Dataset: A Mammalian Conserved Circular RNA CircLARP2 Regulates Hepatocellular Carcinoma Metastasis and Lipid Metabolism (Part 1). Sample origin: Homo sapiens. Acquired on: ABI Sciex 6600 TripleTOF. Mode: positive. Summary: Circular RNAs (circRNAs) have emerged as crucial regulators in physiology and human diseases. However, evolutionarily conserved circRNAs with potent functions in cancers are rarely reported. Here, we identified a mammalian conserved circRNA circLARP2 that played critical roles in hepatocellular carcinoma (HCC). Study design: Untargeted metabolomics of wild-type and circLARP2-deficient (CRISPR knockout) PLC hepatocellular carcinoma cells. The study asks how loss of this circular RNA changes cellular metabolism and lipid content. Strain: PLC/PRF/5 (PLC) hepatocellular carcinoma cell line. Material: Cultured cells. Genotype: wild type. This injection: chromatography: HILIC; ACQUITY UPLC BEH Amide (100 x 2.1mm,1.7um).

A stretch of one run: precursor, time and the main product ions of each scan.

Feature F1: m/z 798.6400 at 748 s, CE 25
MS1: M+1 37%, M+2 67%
strong (>30%): 184.073
medium (5-30%): 798.632
weak (<5%): 86.097 125.000 146.981 657.579 739.551

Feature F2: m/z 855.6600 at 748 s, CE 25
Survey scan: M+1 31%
strong (>30%): 184.073
medium (5-30%): 185.076 855.666
weak (<5%): 86.097 125.000

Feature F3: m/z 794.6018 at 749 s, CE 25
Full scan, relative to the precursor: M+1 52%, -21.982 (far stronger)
strong (>30%): 146.981 184.073 735.528 794.595
medium (5-30%): 86.097 120.966 164.008 307.298 589.555 611.537 631.564 653.546 751.522
weak (<5%): 81.070 95.086 97.101 109.101 135.117 262.252 264.268 265.273 341.304

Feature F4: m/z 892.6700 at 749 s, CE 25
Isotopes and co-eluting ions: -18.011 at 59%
strong (>30%): 184.073
medium (5-30%): 892.680
weak (<5%): 86.097 125.000 185.077 186.077

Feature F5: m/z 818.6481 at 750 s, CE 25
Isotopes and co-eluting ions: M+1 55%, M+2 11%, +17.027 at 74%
strong (>30%): 818.646
medium (5-30%): 184.073
weak (<5%): 86.097 125.000 146.982 185.077 186.077 633.580 759.534

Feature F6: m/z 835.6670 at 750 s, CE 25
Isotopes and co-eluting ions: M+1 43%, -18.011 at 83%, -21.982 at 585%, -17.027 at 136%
strong (>30%): 652.599 776.590 835.657
medium (5-30%): 86.095 146.981 184.073
weak (<5%): 185.077 612.607 630.617

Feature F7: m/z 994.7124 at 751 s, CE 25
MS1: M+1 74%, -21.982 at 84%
strong (>30%): 994.713
weak (<5%): 184.073 365.104 737.542 796.617 832.665 858.590

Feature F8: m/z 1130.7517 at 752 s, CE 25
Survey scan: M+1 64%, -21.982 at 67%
strong (>30%): 1130.751
medium (5-30%): 968.699

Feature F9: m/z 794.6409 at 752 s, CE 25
strong (>30%): 184.073
medium (5-30%): 86.097 146.981 653.546 735.528
weak (<5%): 81.070 95.086 97.101 109.101 120.966 121.102 125.000 135.117 164.008 307.298 389.304 589.556 611.534 631.562 751.520

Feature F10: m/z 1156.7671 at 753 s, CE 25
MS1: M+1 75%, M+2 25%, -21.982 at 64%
strong (>30%): 1156.766
medium (5-30%): 994.714

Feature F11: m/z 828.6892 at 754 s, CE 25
strong (>30%): 184.073
medium (5-30%): 185.076 648.628 666.639
weak (<5%): 86.097 125.000 186.078 264.268 282.278 300.289 318.300 630.618 785.543

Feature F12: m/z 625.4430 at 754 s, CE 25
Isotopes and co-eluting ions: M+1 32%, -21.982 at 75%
strong (>30%): 625.440
weak (<5%): 312.296 313.303 339.343 340.347 485.287 607.613

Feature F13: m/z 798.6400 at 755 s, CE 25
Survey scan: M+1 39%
strong (>30%): 184.073
medium (5-30%): 657.581 798.635
weak (<5%): 86.097 125.000 739.555

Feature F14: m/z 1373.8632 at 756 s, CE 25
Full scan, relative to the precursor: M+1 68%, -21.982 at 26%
strong (>30%): 1373.861
medium (5-30%): 1008.729
weak (<5%): 388.122 730.238 846.680 1170.784

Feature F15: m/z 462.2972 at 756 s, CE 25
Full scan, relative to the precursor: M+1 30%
strong (>30%): 155.010 265.253 308.293 462.297
medium (5-30%): 83.086 180.042 226.972 247.242 328.857 339.289 361.790 419.256 419.994

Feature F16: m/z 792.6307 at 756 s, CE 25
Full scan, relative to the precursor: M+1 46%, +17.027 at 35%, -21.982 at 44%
strong (>30%): 792.631
medium (5-30%): 184.073 262.252 264.268
weak (<5%): 86.097 146.982 185.077 186.078 250.253 252.268 280.263 282.279 600.607 612.607 614.623 630.617 651.535 733.506

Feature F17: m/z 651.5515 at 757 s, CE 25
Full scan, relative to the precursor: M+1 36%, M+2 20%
strong (>30%): 651.550
weak (<5%): 633.636

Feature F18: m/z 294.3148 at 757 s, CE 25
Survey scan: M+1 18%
strong (>30%): 294.315
weak (<5%): 84.081

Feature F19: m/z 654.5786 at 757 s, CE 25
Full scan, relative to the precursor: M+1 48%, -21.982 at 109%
strong (>30%): 654.577

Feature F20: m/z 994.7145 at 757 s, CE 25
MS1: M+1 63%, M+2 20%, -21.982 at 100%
strong (>30%): 994.712
weak (<5%): 184.073 832.661

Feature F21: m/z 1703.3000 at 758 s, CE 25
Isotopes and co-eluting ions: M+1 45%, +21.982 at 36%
strong (>30%): 264.268 339.289 630.617 631.620
medium (5-30%): 252.268 265.273 282.279 340.292 392.292 393.295 589.554 612.606 613.610 954.722 955.725
weak (<5%): 95.086 135.116 283.282 307.299 367.320 590.558 600.605

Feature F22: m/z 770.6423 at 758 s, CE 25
strong (>30%): 184.073
medium (5-30%): 86.097 146.982 250.252 264.268 590.587 711.528
weak (<5%): 85.101 125.000 185.076 236.237 238.253 268.263 565.555 572.575 587.533 629.547 752.639

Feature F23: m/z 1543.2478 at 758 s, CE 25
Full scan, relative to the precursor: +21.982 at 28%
strong (>30%): 184.073
medium (5-30%): 813.683
weak (<5%): 86.097 125.000

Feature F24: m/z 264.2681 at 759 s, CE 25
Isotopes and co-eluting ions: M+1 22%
strong (>30%): 264.268
weak (<5%): 82.066

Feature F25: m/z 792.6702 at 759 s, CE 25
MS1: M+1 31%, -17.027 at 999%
strong (>30%): 184.073 264.268
medium (5-30%): 185.076 186.077 252.268 262.252 282.279 612.607 630.617
weak (<5%): 86.097 125.000 162.955 266.284 444.330 600.605 614.623 651.540

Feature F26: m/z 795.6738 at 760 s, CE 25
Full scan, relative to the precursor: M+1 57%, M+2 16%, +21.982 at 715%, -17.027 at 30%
strong (>30%): 184.073
medium (5-30%): 86.097 264.268 795.672
weak (<5%): 104.107 125.000 612.607 736.605

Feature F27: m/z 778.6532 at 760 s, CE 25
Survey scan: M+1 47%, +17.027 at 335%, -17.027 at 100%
strong (>30%): 184.073 264.268 654.606
medium (5-30%): 146.981 164.008 185.076 186.077 250.252 598.591 652.599 653.602 735.528
weak (<5%): 120.966 238.252 252.268 262.252 282.279 387.289 600.607 614.613 616.600 637.552

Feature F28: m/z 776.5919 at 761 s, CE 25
strong (>30%): 184.073 652.599 776.591
medium (5-30%): 146.981 185.076 186.077
weak (<5%): 86.097 125.000 612.606 630.619

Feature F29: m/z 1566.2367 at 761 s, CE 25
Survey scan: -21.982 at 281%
strong (>30%): 652.599 653.602 776.591 777.594 835.664 836.667
medium (5-30%): 86.097 146.981 184.073
weak (<5%): 87.100 104.107 185.076 612.605 613.609 630.616 631.624 654.607 1566.243

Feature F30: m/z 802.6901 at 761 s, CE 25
strong (>30%): 184.073
medium (5-30%): 185.076
weak (<5%): 86.097 125.000 186.077 622.614

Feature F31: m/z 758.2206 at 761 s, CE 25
strong (>30%): 184.073 299.061 359.027
medium (5-30%): 149.045 167.055 221.083 225.042 239.094 281.051 285.009 341.017 344.976 355.069 415.036 429.087 503.107
weak (<5%): 86.097 91.058 295.103 367.319 368.324 394.339

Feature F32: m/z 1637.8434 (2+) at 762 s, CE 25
strong (>30%): 184.073
medium (5-30%): 86.097 104.107 198.088 630.617 776.591 813.682 824.663 825.167 835.664 959.643 1230.996 1231.500 1637.828
weak (<5%): 185.076 509.863 612.606 652.599 777.596 825.663 836.667 1232.002

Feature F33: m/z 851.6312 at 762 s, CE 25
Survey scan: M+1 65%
strong (>30%): 162.955 184.073 792.565 851.643
medium (5-30%): 86.097 185.077 668.572
weak (<5%): 104.107 125.000

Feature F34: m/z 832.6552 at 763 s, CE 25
strong (>30%): 184.073 832.657
medium (5-30%): 86.097 264.268 390.372 517.851 612.607 613.609 630.617 792.556 803.120 803.620
weak (<5%): 104.107 125.000 346.012 426.317 441.336 518.354 631.622 762.544 766.545 793.557

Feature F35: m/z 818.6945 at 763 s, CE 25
strong (>30%): 184.073
medium (5-30%): 185.076 186.077
weak (<5%): 86.097 125.000 187.081

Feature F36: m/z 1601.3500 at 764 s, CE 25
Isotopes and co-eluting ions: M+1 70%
strong (>30%): 184.073
medium (5-30%): 185.076
weak (<5%): 86.097 104.107 125.000 198.088 787.667 788.670 813.682 814.685 1601.341

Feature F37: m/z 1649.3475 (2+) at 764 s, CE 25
strong (>30%): 652.599 653.602 776.591 777.594 835.664 836.667
medium (5-30%): 86.097 184.073 198.089 1649.343
weak (<5%): 146.981 654.605 778.596 837.670

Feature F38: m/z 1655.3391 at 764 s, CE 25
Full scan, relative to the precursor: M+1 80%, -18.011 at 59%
strong (>30%): 184.073
medium (5-30%): 842.661
weak (<5%): 86.097 104.107 125.000 198.088 813.682 1025.727 1655.337

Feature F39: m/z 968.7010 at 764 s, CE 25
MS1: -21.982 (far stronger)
strong (>30%): 968.697
weak (<5%): 184.073 806.640

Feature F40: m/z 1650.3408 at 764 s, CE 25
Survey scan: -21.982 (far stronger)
strong (>30%): 652.599 653.602 654.606 776.591 777.594 778.598 835.664 836.667 837.671
medium (5-30%): 86.097 146.981 184.073 198.089 1650.344
weak (<5%): 87.100 104.107 199.092 612.604 613.607 630.614 631.621 838.665

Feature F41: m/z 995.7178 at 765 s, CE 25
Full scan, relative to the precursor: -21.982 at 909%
strong (>30%): 995.717
weak (<5%): 184.073

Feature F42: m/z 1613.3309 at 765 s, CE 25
strong (>30%): 184.073
medium (5-30%): 800.651
weak (<5%): 86.097 104.107 125.000 185.076 198.089 813.682 1613.325

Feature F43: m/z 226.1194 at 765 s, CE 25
strong (>30%): 184.073 226.120
medium (5-30%): 86.097 125.000
weak (<5%): 161.969

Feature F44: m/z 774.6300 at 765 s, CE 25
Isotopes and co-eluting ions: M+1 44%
strong (>30%): 184.073
medium (5-30%): 774.635
weak (<5%): 86.097 125.000

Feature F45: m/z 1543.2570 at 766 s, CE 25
strong (>30%): 184.073
medium (5-30%): 813.682
weak (<5%): 86.097 125.000 787.664

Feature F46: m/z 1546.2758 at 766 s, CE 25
strong (>30%): 184.073
medium (5-30%): 185.076
weak (<5%): 86.097 104.107 125.000 186.077 732.551 733.559 813.681 814.686 816.650

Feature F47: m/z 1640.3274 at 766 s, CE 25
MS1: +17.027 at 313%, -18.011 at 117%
strong (>30%): 184.073
medium (5-30%): 86.097 104.107 185.076 198.088 438.060
weak (<5%): 125.000 378.987 612.604 652.600 776.589 777.594 813.685 814.682 825.666 826.661 827.667 835.664 836.668 1049.660 1233.498 1640.319

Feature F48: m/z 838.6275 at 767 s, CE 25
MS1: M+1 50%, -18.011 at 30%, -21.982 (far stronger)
strong (>30%): 86.097 146.981 184.073 655.562 779.577 838.637
medium (5-30%): 633.579 653.603 654.605 778.597
weak (<5%): 81.070 87.100 95.086 97.101 104.107 109.101 185.076 206.054 438.061 467.253 615.614 652.601

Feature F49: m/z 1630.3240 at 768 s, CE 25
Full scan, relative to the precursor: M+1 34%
strong (>30%): 184.073
medium (5-30%): 185.076
weak (<5%): 86.097 104.107 125.000 186.077 198.089 813.682 814.686 816.647 817.649 842.661 843.665 1630.329

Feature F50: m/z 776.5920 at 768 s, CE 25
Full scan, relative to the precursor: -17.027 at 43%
strong (>30%): 184.073 652.598 776.590
medium (5-30%): 146.981 185.076
weak (<5%): 86.097 186.077 612.606 630.615

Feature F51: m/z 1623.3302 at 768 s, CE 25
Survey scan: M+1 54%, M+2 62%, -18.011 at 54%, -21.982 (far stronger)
strong (>30%): 86.097 626.583 627.586 652.599 653.602 750.575 751.578 776.591 777.594 809.649 810.652 835.664 836.667
medium (5-30%): 146.981 184.073 198.089 1623.324
weak (<5%): 87.100 104.107 778.600 811.654 837.673

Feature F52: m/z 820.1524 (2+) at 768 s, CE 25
strong (>30%): 184.073
medium (5-30%): 86.097 185.076 186.077 820.149
weak (<5%): 125.000 187.081 415.320 586.591 587.591 604.602 612.606 613.610 630.618 631.617 790.112 790.612 791.112 949.607 950.613 975.624 976.626

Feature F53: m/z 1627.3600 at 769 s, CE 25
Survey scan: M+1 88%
strong (>30%): 184.073
medium (5-30%): 185.076
weak (<5%): 86.097 104.107 125.000 198.088 813.683 814.686 1627.357

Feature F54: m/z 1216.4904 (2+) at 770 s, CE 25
strong (>30%): 626.584 750.575 776.591 809.649 810.652 835.664
medium (5-30%): 86.097 146.982 184.073 627.586 652.599 653.601 751.579 777.594 811.656 836.666
weak (<5%): 104.107 198.088 752.585 822.145 837.678 1216.474

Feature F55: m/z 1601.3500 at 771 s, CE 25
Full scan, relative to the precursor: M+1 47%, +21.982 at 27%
strong (>30%): 184.073
medium (5-30%): 185.076
weak (<5%): 86.097 104.107 125.000 198.088 787.667 788.670 813.683 814.686 1601.345

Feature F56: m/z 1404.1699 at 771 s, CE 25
strong (>30%): 626.584 750.576 809.649
medium (5-30%): 86.097 146.981
weak (<5%): 100.937 104.107 184.073 189.922 213.988 282.841 538.387 652.601 710.316 751.575 776.591 810.634 835.657

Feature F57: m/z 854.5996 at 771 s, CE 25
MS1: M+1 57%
strong (>30%): 162.955 184.073 795.531 854.604
medium (5-30%): 86.097 185.077
weak (<5%): 104.107 125.000 146.981 164.953 186.077 554.328 626.584 627.583 633.582 652.601 653.602 671.538 750.577 751.579 776.593 777.598

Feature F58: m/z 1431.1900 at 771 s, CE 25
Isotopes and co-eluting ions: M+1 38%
strong (>30%): 86.097 626.583 627.589 652.598 653.604 750.575 751.579 776.592 777.597 809.648 810.651 835.663 836.666
medium (5-30%): 146.982 184.073
weak (<5%): 104.107 186.840 307.348 438.849 779.523 1091.442 1166.237

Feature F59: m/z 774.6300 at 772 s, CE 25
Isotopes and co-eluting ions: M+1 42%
strong (>30%): 184.073
medium (5-30%): 774.638
weak (<5%): 86.097 125.000 185.076

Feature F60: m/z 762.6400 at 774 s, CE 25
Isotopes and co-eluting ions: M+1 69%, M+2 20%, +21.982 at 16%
strong (>30%): 184.073
medium (5-30%): 185.076
weak (<5%): 86.097 125.000 186.077 762.635
